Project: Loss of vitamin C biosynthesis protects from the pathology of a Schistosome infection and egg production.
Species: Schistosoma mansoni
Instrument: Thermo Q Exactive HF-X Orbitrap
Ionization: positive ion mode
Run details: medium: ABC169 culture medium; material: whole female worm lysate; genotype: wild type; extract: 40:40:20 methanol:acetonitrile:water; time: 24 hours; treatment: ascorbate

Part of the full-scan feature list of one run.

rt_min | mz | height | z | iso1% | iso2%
4.59 | 81.045 | 2.5e5 | - | - | -
4.61 | 175.001 | 4.6e5 | - | - | -
4.61 | 118.440 | 3.0e5 | - | - | -
4.61 | 419.314 | 1.8e5 | - | - | -
4.61 | 148.961 | 1.7e5 | - | - | -
4.63 | 159.027 | 6.2e5 | - | - | -
4.63 | 215.138 | 2.9e5 | - | - | -
4.63 | 223.063 | 2.2e5 | - | - | -
4.63 | 463.145 | 1.8e5 | - | - | -
4.64 | 445.118 | 5.9e5 | - | - | -
4.66 | 170.128 | 8.0e5 | - | - | -
4.68 | 118.075 | 1.2e6 | - | - | -
4.68 | 219.133 | 1.2e6 | - | - | -
4.68 | 132.987 | 4.6e5 | - | - | -
4.68 | 287.207 | 4.3e5 | - | - | -
4.68 | 122.081 | 3.1e5 | - | - | -
4.68 | 625.366 | 2.2e5 | - | - | -
4.70 | 835.601 | 1.5e5 | - | - | -
4.72 | 199.001 | 3.4e5 | - | - | -
4.72 | 77.881 | 1.4e5 | - | - | -
4.74 | 118.081 | 2.3e6 | - | - | -
4.74 | 111.091 | 2.5e5 | - | - | -
4.74 | 183.061 | 2.0e5 | - | - | -
4.74 | 77.870 | 1.8e5 | - | - | -
4.76 | 104.992 | 6.1e5 | - | - | -
4.76 | 79.990 | 3.7e5 | - | - | -
4.76 | 102.055 | 3.0e5 | - | - | -
4.76 | 111.055 | 2.0e5 | - | - | -
4.78 | 241.154 | 6.1e5 | - | - | -
4.78 | 156.078 | 1.8e5 | - | - | -
4.80 | 81.045 | 1.5e5 | - | - | -
4.82 | 118.425 | 8.6e5 | - | - | -
4.82 | 166.051 | 2.2e5 | - | - | -
4.82 | 84.044 | 2.1e5 | - | - | -
4.83 | 260.159 | 4.5e5 | - | - | -
4.83 | 491.303 | 4.0e5 | - | - | -
4.83 | 206.991 | 3.8e5 | - | - | -
4.83 | 118.136 | 3.5e5 | - | - | -
4.83 | 84.081 | 1.5e5 | - | - | -
4.85 | 189.123 | 9.7e5 | - | - | -
4.85 | 204.994 | 7.6e5 | - | - | -
4.85 | 274.123 | 7.0e5 | - | - | -
4.85 | 104.107 | 6.3e5 | - | - | -
4.87 | 210.050 | 4.7e5 | - | - | -
4.89 | 140.099 | 3.8e5 | - | - | -
4.91 | 225.424 | 6.5e5 | - | - | -
4.91 | 140.065 | 6.2e5 | - | - | -
4.95 | 90.055 | 4.2e5 | - | - | -
4.95 | 294.213 | 3.5e5 | - | - | -
4.97 | 91.054 | 9.3e5 | - | - | -
4.97 | 300.469 | 4.4e5 | - | - | -
4.99 | 144.080 | 7.0e5 | - | - | -
4.99 | 120.056 | 5.4e5 | - | - | -
5.01 | 107.049 | 8.1e5 | - | - | -
5.01 | 206.077 | 5.7e5 | - | - | -
5.01 | 277.061 | 3.8e5 | - | - | -
5.03 | 149.023 | 4.4e5 | - | - | -
5.04 | 166.089 | 2.1e6 | - | - | -
5.04 | 225.422 | 1.1e6 | - | - | -
5.04 | 166.090 | 1.1e6 | - | - | -
5.04 | 371.100 | 7.3e5 | - | - | -
5.06 | 114.091 | 8.0e5 | - | - | -
5.08 | 118.071 | 1.3e6 | - | - | -
5.08 | 235.159 | 1.3e6 | - | - | -
5.12 | 220.117 | 2.0e6 | - | - | -
5.14 | 117.734 | 6.2e5 | - | - | -
5.16 | 305.123 | 1.0e6 | - | - | -
5.20 | 181.028 | 2.1e6 | - | - | -
5.20 | 195.599 | 1.1e6 | - | - | -
5.21 | 275.118 | 1.1e6 | - | - | -
5.23 | 507.276 | 1.1e6 | - | - | -
5.25 | 374.224 | 1.3e6 | - | - | -
5.27 | 165.050 | 2.3e6 | - | - | -
5.27 | 274.123 | 1.6e6 | - | - | -
5.27 | 132.073 | 1.1e6 | - | - | -
5.27 | 77.824 | 6.8e5 | - | - | -
5.27 | 333.132 | 6.3e5 | - | - | -
5.27 | 216.054 | 5.4e5 | - | - | -
5.31 | 469.321 | 1.1e6 | - | - | -
5.31 | 80.334 | 4.4e5 | - | - | -
5.33 | 225.421 | 1.9e6 | - | - | -
5.33 | 300.470 | 9.0e5 | - | - | -
5.33 | 173.128 | 7.7e5 | - | - | -
5.33 | 77.880 | 6.5e5 | - | - | -
5.33 | 77.869 | 6.1e5 | - | - | -
5.33 | 77.812 | 6.0e5 | - | - | -
5.35 | 117.734 | 1.7e6 | - | - | -
5.35 | 235.157 | 1.4e6 | - | - | -
5.35 | 137.045 | 7.0e5 | - | - | -
5.37 | 117.034 | 1.5e6 | - | - | -
5.38 | 87.100 | 2.2e6 | - | - | -
5.38 | 225.424 | 1.4e6 | - | - | -
5.38 | 77.824 | 5.7e5 | - | - | -
5.40 | 77.869 | 4.3e5 | - | - | -
5.42 | 236.162 | 1.1e6 | - | - | -
5.46 | 118.439 | 8.3e5 | - | - | -
5.46 | 258.021 | 7.5e5 | - | - | -
5.46 | 102.055 | 6.8e5 | - | - | -
5.46 | 86.111 | 4.0e5 | - | - | -
5.48 | 274.902 | 5.9e5 | - | - | -
5.50 | 140.959 | 7.7e5 | - | - | -
5.50 | 156.933 | 7.1e5 | - | - | -
5.50 | 379.057 | 6.0e5 | - | - | -
5.52 | 201.052 | 1.3e6 | - | - | -
5.52 | 227.036 | 7.3e5 | - | - | -
5.52 | 216.995 | 6.3e5 | - | - | -
5.52 | 132.130 | 6.1e5 | - | - | -
5.52 | 375.097 | 5.0e5 | - | - | -
5.52 | 258.929 | 4.7e5 | - | - | -
5.54 | 309.126 | 1.9e6 | - | - | -
5.54 | 138.054 | 1.3e6 | - | - | -
5.54 | 370.199 | 1.3e6 | - | - | -
5.54 | 299.042 | 1.1e6 | - | - | -
5.54 | 283.069 | 8.5e5 | - | - | -
5.54 | 201.018 | 7.1e5 | - | - | -
5.54 | 146.060 | 4.7e5 | - | - | -
5.54 | 87.026 | 3.6e5 | - | - | -
5.55 | 104.053 | 1.7e6 | - | - | -
5.55 | 160.042 | 5.2e5 | - | - | -
5.55 | 521.167 | 4.9e5 | - | - | -
5.57 | 539.116 | 1.1e6 | - | - | -
5.57 | 204.994 | 7.8e5 | - | - | -
5.57 | 206.992 | 6.1e5 | - | - | -
5.57 | 302.100 | 4.1e5 | - | - | -
5.57 | 362.084 | 4.1e5 | - | - | -
5.59 | 239.091 | 2.0e6 | - | - | -
5.59 | 499.172 | 6.6e5 | - | - | -
5.61 | 239.097 | 2.4e6 | - | - | -
5.61 | 152.054 | 9.9e5 | - | - | -
5.61 | 541.113 | 6.0e5 | - | - | -
5.61 | 265.102 | 5.8e5 | - | - | -
5.61 | 199.001 | 2.8e5 | - | - | -
5.63 | 753.253 | 7.5e5 | - | - | -
5.63 | 318.079 | 4.4e5 | - | - | -
5.65 | 388.155 | 1.7e6 | - | - | -
5.65 | 152.037 | 1.1e6 | - | - | -
5.65 | 242.112 | 6.5e5 | - | - | -
5.65 | 166.052 | 3.4e5 | - | - | -
5.65 | 94.045 | 3.3e5 | - | - | -
5.67 | 503.199 | 1.0e6 | - | - | -
5.67 | 753.256 | 9.9e5 | - | - | -
5.67 | 240.039 | 7.8e5 | - | - | -
5.67 | 238.093 | 7.1e5 | - | - | -
5.67 | 97.076 | 5.6e5 | - | - | -
5.67 | 157.133 | 2.9e5 | - | - | -
5.69 | 953.398 | 2.4e6 | 1 | 50 | 17
5.69 | 975.382 | 2.1e6 | 1 | 41 | -
5.69 | 240.115 | 1.8e6 | - | - | -
5.69 | 302.113 | 1.2e6 | - | - | -
5.69 | 113.107 | 7.3e5 | - | - | -
5.69 | 300.470 | 6.9e5 | - | - | -
5.69 | 240.125 | 5.9e5 | - | - | -
5.69 | 119.301 | 5.5e5 | - | - | -
5.69 | 242.187 | 5.1e5 | - | - | -
5.69 | 99.092 | 4.8e5 | - | - | -
5.69 | 195.079 | 4.5e5 | - | - | -
5.69 | 149.023 | 3.8e5 | - | - | -
5.69 | 144.081 | 3.3e5 | - | - | -
5.69 | 143.117 | 2.6e5 | - | - | -
5.70 | 221.095 | 1.4e6 | - | - | -
5.70 | 238.134 | 1.0e6 | - | - | -
5.70 | 239.615 | 4.1e5 | - | - | -
5.70 | 77.822 | 3.3e5 | - | - | -
5.70 | 99.091 | 3.3e5 | - | - | -
5.72 | 240.082 | 1.2e6 | - | - | -
5.72 | 130.049 | 9.6e5 | - | - | -
5.72 | 237.090 | 8.9e5 | - | - | -
5.72 | 119.299 | 6.3e5 | - | - | -
5.72 | 123.055 | 4.8e5 | - | - | -
5.72 | 81.975 | 4.1e5 | - | - | -
5.74 | 127.050 | 1.7e6 | - | - | -
5.74 | 239.092 | 1.6e6 | - | - | -
5.74 | 244.128 | 9.5e5 | - | - | -
5.74 | 230.113 | 7.6e5 | - | - | -
5.74 | 177.086 | 6.1e5 | - | - | -
5.74 | 482.226 | 3.7e5 | - | - | -
5.76 | 482.190 | 1.8e6 | 1 | 15 | -
5.76 | 450.192 | 1.5e6 | - | - | -
5.76 | 443.194 | 1.0e6 | - | - | -
5.76 | 213.123 | 8.9e5 | - | - | -
5.76 | 139.050 | 7.8e5 | - | - | -
5.76 | 261.143 | 7.5e5 | - | - | -
5.76 | 360.178 | 4.9e5 | - | - | -
5.76 | 247.166 | 4.4e5 | - | - | -
5.76 | 167.089 | 4.0e5 | - | - | -
5.78 | 119.083 | 1.1e6 | - | - | -
5.78 | 146.060 | 5.3e5 | - | - | -
5.78 | 204.134 | 3.3e5 | - | - | -
5.78 | 227.113 | 2.7e5 | - | - | -
5.80 | 521.166 | 3.7e5 | - | - | -
5.80 | 458.306 | 2.3e5 | - | - | -
5.82 | 244.093 | 2.1e6 | - | - | -
5.82 | 116.093 | 9.5e5 | - | - | -
5.82 | 204.086 | 6.6e5 | - | - | -
5.82 | 808.583 | 4.1e5 | - | - | -
5.82 | 234.107 | 2.4e5 | - | - | -
5.82 | 117.749 | 2.3e5 | - | - | -
5.82 | 537.140 | 1.9e5 | - | - | -
5.82 | 284.221 | 1.6e5 | - | - | -
5.84 | 146.117 | 7.7e5 | - | - | -
